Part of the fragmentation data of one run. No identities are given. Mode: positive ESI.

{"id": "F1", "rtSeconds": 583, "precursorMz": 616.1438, "mz": [167.0566, 239.0961, 240.0951, 241.0925, 285.0107, 286.0110, 287.0071, 299.0595, 300.0640, 301.0585, 356.0669, 357.0670, 358.0665, 359.0686], "intensity": [0.602, 0.523, 0.551, 0.758, 0.479, 0.395, 0.579, 0.469, 0.539, 0.641, 0.455, 1.000, 0.807, 0.421]}

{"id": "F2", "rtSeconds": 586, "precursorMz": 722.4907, "mz": [439.2025, 440.2083, 495.2654, 496.2690, 551.3284, 552.3303, 553.3366, 607.3911, 608.3954, 609.3974, 663.4527, 664.4554, 665.4584, 685.4348], "intensity": [0.145, 0.041, 0.907, 0.276, 1.000, 0.338, 0.073, 0.718, 0.295, 0.062, 0.442, 0.141, 0.043, 0.379]}

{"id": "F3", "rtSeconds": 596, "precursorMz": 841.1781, "mz": [223.0642, 224.0635, 225.0462, 299.0648, 300.0627, 301.0630, 355.0715, 356.0713, 357.0706, 358.0702, 359.0631, 361.0270, 839.1749, 841.1769], "intensity": [0.251, 0.123, 0.119, 0.247, 0.221, 0.151, 0.223, 0.209, 0.269, 0.257, 0.124, 0.138, 1.000, 0.782]}

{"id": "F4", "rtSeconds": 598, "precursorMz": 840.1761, "mz": [223.0630, 225.0457, 285.0085, 299.0621, 300.0621, 301.0597, 355.0701, 356.0706, 357.0673, 358.0690, 359.0276, 361.0271, 373.0974, 840.1739], "intensity": [0.289, 0.153, 0.145, 0.420, 0.229, 0.294, 0.427, 0.341, 0.546, 0.243, 0.160, 0.155, 0.204, 1.000]}

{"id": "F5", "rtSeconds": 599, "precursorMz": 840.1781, "mz": [223.0642, 224.0655, 225.0572, 285.0074, 299.0625, 300.0620, 301.0597, 355.0713, 356.0706, 357.0668, 358.0694, 361.0283, 373.0973, 840.1764], "intensity": [0.351, 0.163, 0.172, 0.179, 0.501, 0.262, 0.370, 0.525, 0.474, 0.516, 0.276, 0.178, 0.220, 1.000]}

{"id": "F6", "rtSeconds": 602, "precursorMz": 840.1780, "mz": [225.0421, 225.0626, 285.0083, 288.0060, 299.0614, 300.0629, 301.0599, 355.0713, 356.0724, 357.0695, 358.0678, 361.0317, 420.9869, 840.1761], "intensity": [0.145, 0.241, 0.130, 0.129, 0.342, 0.206, 0.236, 0.311, 0.328, 0.230, 0.165, 0.134, 0.128, 1.000]}

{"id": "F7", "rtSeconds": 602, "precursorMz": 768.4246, "mz": [294.9074, 295.9075, 296.9056, 312.9185, 313.9177, 336.9545, 354.9589, 355.9604, 378.9970, 380.0085, 380.9979, 397.0105, 421.0430, 439.0544], "intensity": [1.000, 0.200, 0.160, 0.262, 0.109, 0.281, 0.592, 0.216, 0.427, 0.142, 0.117, 0.505, 0.134, 0.164]}

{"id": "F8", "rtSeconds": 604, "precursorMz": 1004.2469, "mz": [299.0629, 301.0600, 355.0703, 356.0709, 357.0676, 359.0282, 360.0290, 361.0275, 371.1018, 372.1025, 373.0991, 429.0895, 431.0883, 1004.2466], "intensity": [0.495, 0.271, 1.000, 0.710, 0.689, 0.455, 0.306, 0.305, 0.491, 0.275, 0.419, 0.301, 0.369, 0.718]}

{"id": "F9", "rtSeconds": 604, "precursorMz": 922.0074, "mz": [223.0566, 225.0478, 245.9392, 299.0647, 300.0396, 355.0708, 357.0568, 359.0313, 381.1890, 429.0861, 611.9807, 789.9968, 813.6687, 922.0153], "intensity": [0.073, 0.072, 0.041, 0.046, 0.041, 0.102, 0.067, 0.046, 0.045, 0.040, 0.042, 0.068, 0.051, 1.000]}

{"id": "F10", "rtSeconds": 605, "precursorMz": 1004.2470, "mz": [299.0634, 355.0700, 356.0716, 357.0691, 358.0695, 359.0288, 361.0277, 371.1025, 372.1027, 373.0981, 429.0889, 430.0911, 431.0868, 1004.2480], "intensity": [0.387, 0.900, 0.608, 0.688, 0.228, 0.371, 0.267, 0.401, 0.325, 0.365, 0.260, 0.236, 0.327, 1.000]}

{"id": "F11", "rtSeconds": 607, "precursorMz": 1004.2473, "mz": [299.0617, 355.0697, 356.0703, 357.0683, 358.0670, 359.0286, 360.0295, 361.0254, 371.1003, 372.1024, 373.0957, 429.0880, 431.0878, 1004.2428], "intensity": [0.521, 1.000, 0.728, 0.861, 0.285, 0.489, 0.268, 0.315, 0.544, 0.367, 0.423, 0.274, 0.376, 0.647]}

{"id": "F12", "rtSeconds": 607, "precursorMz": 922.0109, "mz": [223.0609, 225.0428, 285.0073, 299.0609, 355.0670, 359.0210, 371.1040, 408.1701, 415.0342, 429.0923, 430.1004, 459.1810, 474.9956, 922.0082], "intensity": [0.116, 0.039, 0.046, 0.109, 0.081, 0.069, 0.059, 0.036, 0.044, 0.091, 0.040, 0.040, 0.047, 1.000]}

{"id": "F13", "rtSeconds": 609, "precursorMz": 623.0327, "mz": [289.9442, 331.9525, 351.9600, 393.9702, 413.9776, 415.9733, 455.9865, 475.9934, 477.9885, 478.9879, 540.0046, 541.0073, 558.0161, 623.0308], "intensity": [0.053, 0.125, 0.063, 0.200, 0.100, 0.134, 0.178, 0.205, 0.383, 0.049, 0.864, 0.103, 0.295, 1.000]}

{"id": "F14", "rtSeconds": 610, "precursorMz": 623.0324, "mz": [289.9440, 290.9275, 331.9533, 393.9694, 413.9769, 415.9710, 455.9857, 457.9814, 475.9929, 477.9877, 540.0060, 541.0096, 558.0179, 623.0336], "intensity": [0.062, 0.061, 0.114, 0.221, 0.141, 0.178, 0.216, 0.069, 0.202, 0.345, 0.999, 0.124, 0.379, 1.000]}

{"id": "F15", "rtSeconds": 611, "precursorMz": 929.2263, "mz": [167.0575, 169.0489, 221.0854, 225.0480, 227.0419, 239.0961, 240.0972, 241.0954, 299.0662, 301.0610, 359.0286, 475.9990, 549.0245, 929.2230], "intensity": [0.117, 0.040, 0.059, 0.063, 0.039, 0.167, 0.048, 0.047, 0.041, 0.034, 0.061, 0.045, 0.046, 1.000]}

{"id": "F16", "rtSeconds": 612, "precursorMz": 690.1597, "mz": [167.0549, 225.0435, 239.0944, 240.0954, 241.0931, 357.0668, 358.0666, 359.0299, 360.0281, 361.0258, 362.0264, 363.0266, 431.0872, 690.1579], "intensity": [0.411, 0.429, 0.500, 0.319, 0.347, 0.415, 0.304, 0.377, 0.564, 1.000, 0.615, 0.318, 0.305, 0.487]}

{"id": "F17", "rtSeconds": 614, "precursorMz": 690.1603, "mz": [167.0539, 225.0427, 227.0394, 239.0929, 240.0967, 241.0921, 357.0685, 359.0305, 360.0293, 361.0239, 362.0261, 363.0276, 431.0890, 432.0897], "intensity": [0.371, 0.421, 0.319, 0.533, 0.291, 0.386, 0.352, 0.395, 0.490, 1.000, 0.752, 0.301, 0.350, 0.329]}

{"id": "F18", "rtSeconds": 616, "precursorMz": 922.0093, "mz": [167.0553, 225.0426, 239.0931, 240.0941, 299.0621, 303.0206, 355.0670, 357.0630, 359.0302, 371.1024, 489.0543, 534.9627, 623.0396, 922.0115], "intensity": [0.326, 0.102, 0.482, 0.095, 0.209, 0.083, 0.232, 0.081, 0.093, 0.125, 0.078, 0.073, 0.104, 1.000]}

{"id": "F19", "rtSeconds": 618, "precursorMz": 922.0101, "mz": [167.0581, 172.0007, 223.0634, 239.0938, 240.0993, 299.0627, 355.0709, 356.0685, 359.0259, 371.0961, 415.0346, 429.0870, 641.2587, 922.0082], "intensity": [0.057, 0.038, 0.092, 0.158, 0.039, 0.128, 0.231, 0.063, 0.125, 0.103, 0.045, 0.152, 0.039, 1.000]}

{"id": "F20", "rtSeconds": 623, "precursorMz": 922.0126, "mz": [115.0789, 201.0058, 223.0642, 285.0022, 299.0658, 355.0753, 359.0174, 360.0401, 371.1006, 429.1118, 658.9731, 773.0042, 918.1703, 922.0092], "intensity": [0.047, 0.062, 0.058, 0.063, 0.064, 0.158, 0.065, 0.092, 0.071, 0.061, 0.064, 0.057, 0.059, 1.000]}

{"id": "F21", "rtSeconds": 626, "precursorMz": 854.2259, "mz": [299.0639, 300.0637, 301.0579, 355.0703, 356.0698, 357.0692, 358.0688, 359.0251, 360.0267, 361.0285, 372.1019, 373.0962, 431.0897, 854.2287], "intensity": [0.512, 0.373, 0.297, 0.832, 0.765, 0.765, 0.405, 0.363, 0.280, 0.424, 0.275, 0.235, 0.233, 1.000]}

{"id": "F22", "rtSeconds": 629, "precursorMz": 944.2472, "mz": [237.0802, 238.0791, 239.0920, 299.0631, 300.0647, 355.0690, 356.0723, 357.0674, 358.0663, 359.0288, 360.0317, 373.0941, 431.0882, 944.2397], "intensity": [0.721, 0.313, 0.332, 0.548, 0.295, 0.875, 0.575, 1.000, 0.285, 0.546, 0.352, 0.296, 0.325, 0.517]}

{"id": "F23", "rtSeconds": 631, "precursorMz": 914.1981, "mz": [223.0632, 299.0634, 300.0622, 301.0612, 355.0692, 356.0708, 357.0679, 358.0689, 359.0281, 360.0295, 361.0262, 371.1002, 373.0949, 914.1927], "intensity": [0.512, 0.796, 0.372, 0.494, 0.953, 0.647, 1.000, 0.345, 0.447, 0.327, 0.312, 0.377, 0.266, 0.913]}

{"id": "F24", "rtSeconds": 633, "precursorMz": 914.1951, "mz": [223.0629, 299.0633, 300.0622, 301.0607, 355.0710, 356.0699, 357.0684, 358.0674, 359.0286, 361.0267, 371.0996, 373.0988, 431.0877, 914.1932], "intensity": [0.246, 0.494, 0.310, 0.228, 0.660, 0.516, 0.705, 0.209, 0.315, 0.281, 0.239, 0.271, 0.206, 1.000]}

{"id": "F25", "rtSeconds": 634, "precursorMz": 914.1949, "mz": [223.0630, 285.0123, 299.0626, 300.0624, 301.0606, 355.0701, 356.0697, 357.0680, 358.0681, 359.0266, 361.0269, 373.0993, 431.0848, 914.1947], "intensity": [0.256, 0.265, 0.555, 0.333, 0.279, 0.761, 0.697, 0.781, 0.318, 0.362, 0.287, 0.331, 0.257, 1.000]}

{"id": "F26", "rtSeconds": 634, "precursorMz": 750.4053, "mz": [153.9726, 222.1543, 311.2944, 693.3415, 709.3773, 710.3855, 711.3829, 712.3851, 713.3987], "intensity": [0.022, 0.021, 0.027, 0.020, 1.000, 0.493, 0.472, 0.222, 0.023]}

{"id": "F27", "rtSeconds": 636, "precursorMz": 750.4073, "mz": [139.9146, 203.0322, 225.0436, 239.2311, 301.0555, 709.3811, 710.3839, 711.0627, 711.3760, 712.3797], "intensity": [0.046, 0.045, 0.052, 0.050, 0.048, 1.000, 0.427, 0.047, 0.483, 0.204]}

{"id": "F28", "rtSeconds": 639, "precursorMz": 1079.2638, "mz": [299.0620, 355.0712, 356.0691, 357.0683, 359.0267, 361.0264, 371.1004, 372.1016, 373.0977, 374.0954, 429.0880, 431.0857, 1077.2629, 1079.2581], "intensity": [0.166, 0.345, 0.293, 0.334, 0.156, 0.129, 0.212, 0.164, 0.142, 0.125, 0.133, 0.156, 0.962, 1.000]}

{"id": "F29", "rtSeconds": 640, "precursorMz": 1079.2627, "mz": [223.0630, 299.0616, 355.0700, 356.0707, 357.0683, 358.0670, 359.0279, 361.0255, 371.0995, 372.0998, 373.0963, 431.0893, 1077.2640, 1079.2638], "intensity": [0.178, 0.204, 0.552, 0.376, 0.421, 0.177, 0.253, 0.232, 0.252, 0.212, 0.282, 0.251, 1.000, 0.982]}

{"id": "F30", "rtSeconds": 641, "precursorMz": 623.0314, "mz": [125.9916, 331.9550, 351.9629, 353.9570, 393.9701, 413.9726, 415.9714, 455.9877, 457.9819, 475.9919, 477.9891, 540.0050, 558.0163, 623.0323], "intensity": [0.099, 0.126, 0.094, 0.114, 0.238, 0.140, 0.136, 0.289, 0.106, 0.264, 0.502, 0.969, 0.340, 1.000]}

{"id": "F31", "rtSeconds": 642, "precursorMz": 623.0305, "mz": [331.9579, 333.9494, 351.9586, 393.9696, 413.9781, 415.9702, 455.9862, 457.9800, 475.9934, 477.9899, 540.0051, 541.0084, 558.0165, 623.0339], "intensity": [0.124, 0.095, 0.115, 0.239, 0.134, 0.088, 0.247, 0.083, 0.217, 0.318, 1.000, 0.107, 0.299, 0.944]}

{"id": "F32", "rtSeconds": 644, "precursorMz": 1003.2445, "mz": [167.0583, 223.0635, 224.0619, 225.0463, 239.0952, 240.0963, 241.0910, 242.0928, 299.0586, 300.0609, 355.0675, 360.0349, 625.0320, 1003.2448], "intensity": [0.211, 0.099, 0.109, 0.186, 0.294, 0.277, 0.142, 0.102, 0.149, 0.089, 0.095, 0.084, 0.086, 1.000]}

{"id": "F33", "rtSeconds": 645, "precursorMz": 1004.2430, "mz": [167.0563, 169.0512, 223.0632, 225.0398, 239.0949, 240.0962, 241.0917, 299.0613, 355.0710, 429.0841, 475.0029, 551.0160, 565.0813, 1004.2446], "intensity": [0.089, 0.047, 0.044, 0.088, 0.149, 0.055, 0.090, 0.081, 0.042, 0.036, 0.042, 0.041, 0.044, 1.000]}

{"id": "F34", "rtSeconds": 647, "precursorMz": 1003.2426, "mz": [167.0547, 221.0860, 223.0577, 225.0491, 239.0940, 240.0947, 241.0942, 299.0616, 300.0653, 355.0706, 359.0274, 418.9944, 475.0033, 1003.2420], "intensity": [0.197, 0.076, 0.074, 0.092, 0.435, 0.102, 0.140, 0.109, 0.092, 0.093, 0.132, 0.069, 0.075, 1.000]}

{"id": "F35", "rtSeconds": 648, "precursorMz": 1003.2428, "mz": [167.0559, 168.0534, 221.0857, 223.0617, 225.0401, 239.0945, 240.0936, 295.0969, 299.0602, 300.0621, 360.0244, 415.0333, 476.0102, 1003.2396], "intensity": [0.303, 0.090, 0.112, 0.150, 0.126, 0.386, 0.226, 0.101, 0.173, 0.130, 0.099, 0.089, 0.098, 1.000]}

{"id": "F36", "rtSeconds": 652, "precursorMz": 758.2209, "mz": [167.0545, 225.0426, 239.0960, 281.0526, 299.0625, 300.0627, 355.0705, 359.0253, 360.0293, 361.0273, 415.0367, 416.0365, 429.0882, 503.1088], "intensity": [0.265, 0.159, 0.267, 0.115, 1.000, 0.192, 0.230, 0.527, 0.106, 0.145, 0.220, 0.114, 0.238, 0.129]}

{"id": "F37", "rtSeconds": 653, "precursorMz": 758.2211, "mz": [167.0556, 225.0423, 239.0955, 240.0965, 299.0620, 300.0622, 301.0605, 344.9778, 355.0694, 359.0275, 360.0288, 415.0381, 429.0891, 503.1076], "intensity": [0.448, 0.263, 0.388, 0.123, 1.000, 0.273, 0.118, 0.119, 0.315, 0.474, 0.225, 0.280, 0.194, 0.127]}

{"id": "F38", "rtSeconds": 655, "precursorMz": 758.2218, "mz": [167.0552, 225.0434, 239.0952, 281.0522, 299.0615, 300.0626, 301.0594, 355.0702, 359.0285, 360.0286, 361.0258, 415.0359, 429.0879, 503.1072], "intensity": [0.378, 0.225, 0.400, 0.135, 1.000, 0.245, 0.115, 0.259, 0.539, 0.174, 0.110, 0.265, 0.205, 0.135]}

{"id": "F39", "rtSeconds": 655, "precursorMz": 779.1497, "mz": [99.0806, 107.9605, 183.0289, 281.0488, 354.8755, 357.0836, 475.2752, 688.9540, 776.6994, 779.1499], "intensity": [0.063, 0.052, 0.072, 0.064, 0.059, 0.066, 0.057, 0.051, 0.057, 1.000]}

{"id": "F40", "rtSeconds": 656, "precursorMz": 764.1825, "mz": [167.0551, 239.0940, 240.0962, 241.0928, 299.0614, 300.0626, 301.0604, 302.0594, 357.0675, 359.0281, 360.0303, 361.0250, 417.0348, 764.1769], "intensity": [0.542, 0.466, 0.316, 0.326, 0.916, 0.742, 0.999, 0.288, 0.289, 0.475, 0.350, 0.559, 0.370, 1.000]}

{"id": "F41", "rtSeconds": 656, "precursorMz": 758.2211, "mz": [167.0555, 225.0430, 239.0947, 281.0513, 299.0618, 300.0623, 301.0595, 355.0694, 359.0283, 360.0284, 415.0374, 416.0357, 429.0887, 503.1086], "intensity": [0.450, 0.268, 0.422, 0.123, 1.000, 0.269, 0.135, 0.284, 0.559, 0.179, 0.266, 0.103, 0.178, 0.130]}

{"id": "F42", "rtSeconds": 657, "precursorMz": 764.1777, "mz": [167.0555, 225.0428, 239.0948, 299.0615, 300.0626, 301.0587, 302.0604, 357.0692, 359.0295, 360.0289, 361.0277, 362.0273, 417.0363, 764.1796], "intensity": [0.594, 0.292, 0.522, 1.000, 0.579, 0.885, 0.272, 0.262, 0.429, 0.262, 0.605, 0.317, 0.392, 0.803]}

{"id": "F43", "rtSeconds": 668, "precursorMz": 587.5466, "mz": [177.9933, 184.0113, 222.9870, 285.1038, 347.1993, 587.5474], "intensity": [0.051, 0.050, 0.042, 0.047, 0.045, 1.000]}

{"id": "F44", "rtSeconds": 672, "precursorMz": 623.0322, "mz": [289.9443, 311.9513, 331.9544, 351.9612, 393.9668, 413.9777, 415.9712, 455.9868, 475.9940, 477.9929, 540.0061, 541.0150, 558.0173, 623.0314], "intensity": [0.122, 0.120, 0.162, 0.155, 0.317, 0.235, 0.197, 0.340, 0.318, 0.448, 0.944, 0.148, 0.411, 1.000]}

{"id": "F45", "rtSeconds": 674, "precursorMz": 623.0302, "mz": [287.9471, 289.9451, 331.9577, 393.9758, 413.9804, 415.9682, 455.9920, 475.9983, 477.9907, 540.0071, 541.0148, 558.0143, 621.4158, 623.0334], "intensity": [0.113, 0.119, 0.142, 0.217, 0.126, 0.118, 0.126, 0.123, 0.425, 0.952, 0.117, 0.328, 0.111, 1.000]}

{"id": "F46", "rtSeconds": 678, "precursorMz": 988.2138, "mz": [223.0655, 299.0614, 300.0630, 355.0687, 356.0716, 357.0672, 359.0280, 361.0282, 371.1025, 372.1014, 373.0912, 430.0923, 431.0845, 988.2123], "intensity": [0.300, 0.466, 0.405, 1.000, 0.584, 0.924, 0.558, 0.296, 0.416, 0.260, 0.480, 0.264, 0.286, 0.949]}

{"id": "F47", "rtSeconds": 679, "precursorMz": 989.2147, "mz": [223.0638, 299.0639, 355.0695, 356.0695, 357.0678, 358.0666, 359.0286, 360.0292, 361.0272, 371.0998, 372.0985, 431.0860, 987.2120, 989.2124], "intensity": [0.146, 0.240, 0.315, 0.384, 0.383, 0.161, 0.161, 0.193, 0.167, 0.164, 0.182, 0.175, 1.000, 0.972]}

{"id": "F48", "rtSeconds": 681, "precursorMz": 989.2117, "mz": [225.0566, 299.0616, 301.0598, 355.0738, 356.0688, 357.0676, 358.0615, 359.0259, 361.0322, 372.1056, 373.0976, 432.0838, 987.2174, 989.2136], "intensity": [0.182, 0.190, 0.307, 0.435, 0.211, 0.492, 0.184, 0.187, 0.319, 0.162, 0.213, 0.143, 1.000, 0.871]}

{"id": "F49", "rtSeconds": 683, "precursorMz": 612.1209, "mz": [223.0625, 224.0639, 225.0416, 226.0453, 239.0924, 285.0129, 297.0836, 299.0663, 300.0577, 301.0542, 355.0718, 357.0749, 373.0077, 445.0418], "intensity": [1.000, 0.219, 0.589, 0.146, 0.117, 0.089, 0.056, 0.447, 0.111, 0.072, 0.227, 0.110, 0.048, 0.066]}

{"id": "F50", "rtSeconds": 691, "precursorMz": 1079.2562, "mz": [144.9250, 226.0389, 236.0228, 239.0959, 240.0931, 300.0792, 357.0640, 373.1023, 415.0303, 433.0519, 623.0242, 1034.9945, 1077.2579, 1079.2656], "intensity": [0.068, 0.078, 0.070, 0.111, 0.078, 0.075, 0.100, 0.075, 0.083, 0.069, 0.081, 0.060, 1.000, 0.874]}

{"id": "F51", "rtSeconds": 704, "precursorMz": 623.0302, "mz": [289.9435, 292.9186, 393.9721, 413.9811, 415.9787, 455.9875, 457.9823, 475.9963, 477.9869, 540.0096, 541.0088, 558.0085, 621.4176, 623.0319], "intensity": [0.123, 0.153, 0.248, 0.211, 0.201, 0.241, 0.134, 0.328, 0.346, 0.822, 0.152, 0.243, 0.177, 1.000]}

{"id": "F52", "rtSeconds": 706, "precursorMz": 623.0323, "mz": [331.9582, 353.9605, 393.9722, 413.9766, 415.9715, 455.9855, 457.9781, 475.9939, 477.9940, 540.0051, 541.0056, 558.0170, 559.0206, 623.0327], "intensity": [0.180, 0.114, 0.197, 0.230, 0.158, 0.231, 0.174, 0.178, 0.521, 1.000, 0.182, 0.248, 0.123, 0.967]}

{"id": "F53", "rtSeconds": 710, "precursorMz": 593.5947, "mz": [261.1097, 283.2684, 309.3241, 310.3097, 311.3112, 322.0226, 327.3370, 333.1227, 591.4053], "intensity": [0.042, 0.050, 0.242, 1.000, 0.213, 0.042, 0.210, 0.043, 0.053]}

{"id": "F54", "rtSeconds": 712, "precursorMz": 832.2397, "mz": [167.0555, 225.0444, 239.0955, 285.0064, 299.0615, 300.0603, 355.0704, 356.0685, 357.0687, 359.0270, 360.0292, 373.0777, 415.0387, 429.0883], "intensity": [0.318, 0.301, 0.562, 0.164, 0.768, 0.207, 1.000, 0.233, 0.160, 0.252, 0.136, 0.156, 0.187, 0.138]}

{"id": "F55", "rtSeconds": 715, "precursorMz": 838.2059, "mz": [167.0568, 225.0431, 239.0958, 240.0966, 241.0950, 299.0609, 300.0628, 301.0605, 355.0703, 356.0711, 357.0684, 358.0677, 360.0285, 838.1957], "intensity": [0.439, 0.291, 0.769, 0.363, 0.388, 0.713, 0.522, 0.617, 0.751, 0.593, 1.000, 0.347, 0.277, 0.614]}

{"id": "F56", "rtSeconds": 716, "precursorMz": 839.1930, "mz": [167.0557, 225.0420, 239.0954, 240.0950, 241.0929, 299.0629, 300.0633, 301.0623, 355.0705, 356.0751, 357.0668, 358.0710, 837.1950, 839.1947], "intensity": [0.281, 0.228, 0.440, 0.237, 0.345, 0.305, 0.326, 0.486, 0.339, 0.251, 0.667, 0.282, 1.000, 0.892]}

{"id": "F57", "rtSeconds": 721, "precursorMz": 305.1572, "mz": [157.0653, 212.2385, 303.1483, 305.1543], "intensity": [0.042, 0.058, 0.047, 1.000]}

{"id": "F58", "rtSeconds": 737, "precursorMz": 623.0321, "mz": [289.9416, 331.9527, 351.9615, 393.9724, 413.9742, 415.9725, 455.9876, 457.9809, 475.9941, 477.9883, 540.0054, 541.0092, 558.0185, 623.0318], "intensity": [0.081, 0.104, 0.113, 0.214, 0.206, 0.143, 0.181, 0.087, 0.284, 0.380, 1.000, 0.115, 0.290, 0.992]}

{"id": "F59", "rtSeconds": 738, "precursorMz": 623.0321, "mz": [289.9414, 331.9543, 351.9604, 393.9701, 413.9775, 415.9724, 455.9879, 457.9850, 475.9936, 477.9889, 540.0068, 541.0077, 558.0156, 623.0322], "intensity": [0.084, 0.161, 0.137, 0.239, 0.174, 0.175, 0.201, 0.078, 0.238, 0.477, 0.970, 0.135, 0.319, 1.000]}

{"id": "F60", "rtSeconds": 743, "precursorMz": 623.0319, "mz": [331.9542, 351.9591, 393.9710, 413.9763, 415.9713, 455.9852, 457.9844, 475.9919, 477.9880, 478.9897, 540.0060, 541.0089, 558.0168, 623.0322], "intensity": [0.086, 0.058, 0.183, 0.118, 0.133, 0.167, 0.059, 0.176, 0.356, 0.043, 0.849, 0.115, 0.322, 1.000]}

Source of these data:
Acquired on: maXis
Method: positive ESI, C18, maXis qTOF
Run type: blank
Title: BileAcid - AnimalExtracts 88 positive
